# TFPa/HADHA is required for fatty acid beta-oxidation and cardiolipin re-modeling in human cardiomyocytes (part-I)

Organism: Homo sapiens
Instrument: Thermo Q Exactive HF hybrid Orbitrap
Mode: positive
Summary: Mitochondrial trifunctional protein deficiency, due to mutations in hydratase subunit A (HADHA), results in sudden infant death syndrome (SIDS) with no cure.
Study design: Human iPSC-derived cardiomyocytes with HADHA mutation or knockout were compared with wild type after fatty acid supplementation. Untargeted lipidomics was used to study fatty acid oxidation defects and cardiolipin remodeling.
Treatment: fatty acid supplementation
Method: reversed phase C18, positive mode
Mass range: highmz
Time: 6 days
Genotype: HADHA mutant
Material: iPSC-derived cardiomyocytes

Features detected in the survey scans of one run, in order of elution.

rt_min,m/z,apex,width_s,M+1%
8.81,1578.8501,8.9e4,3,-
8.81,1476.4115,8.1e4,4,129
8.81,1544.4009,7.8e4,4,-
8.81,1465.4186,6.3e4,4,214
8.81,1546.8655,5.6e4,3,-
8.81,1576.8593,5.3e4,2,114
8.81,1723.7415,5.3e4,4,-
8.81,1541.8377,4.9e4,3,112
8.81,1383.3979,4.6e4,3,88
8.81,1632.3322,4.4e4,4,-
8.81,1474.3989,4.3e4,3,-
8.81,1673.8185,4.2e4,4,-
8.81,1536.8537,4.2e4,3,-
8.81,1560.3680,3.8e4,5,-
8.81,1627.8115,3.5e4,4,-
8.81,1662.7802,3.3e4,3,-
8.81,1605.8249,1.8e5,4,93
8.81,1665.7820,1.2e5,4,71
8.81,1487.4028,1.1e5,4,-
8.81,1607.3294,5.6e4,4,-
8.81,1505.8742,4.7e4,3,117
8.81,1512.4089,3.9e4,4,-
8.81,1527.3834,3.7e4,4,-
8.81,1565.3428,3.5e4,3,-
8.81,1619.3272,3.4e4,2,-
8.82,1548.3708,1.1e5,4,136
8.82,1455.9217,8.0e4,4,60
8.82,1648.8139,5.2e4,4,-
8.82,1573.3757,4.3e4,4,-
8.82,1646.8157,4.3e4,4,-
8.82,1506.3656,3.9e4,4,141
8.82,1609.3368,3.8e4,4,-
8.82,1557.3934,3.3e4,5,280
8.82,1727.7564,3.3e4,4,-
8.82,1478.9172,2.9e5,4,159
8.82,1517.0210,2.8e5,9,-
8.82,1519.3872,1.9e5,4,92
8.82,1540.9337,1.7e5,5,-
8.82,1483.8919,1.6e5,4,101
8.82,1515.4223,1.4e5,4,-
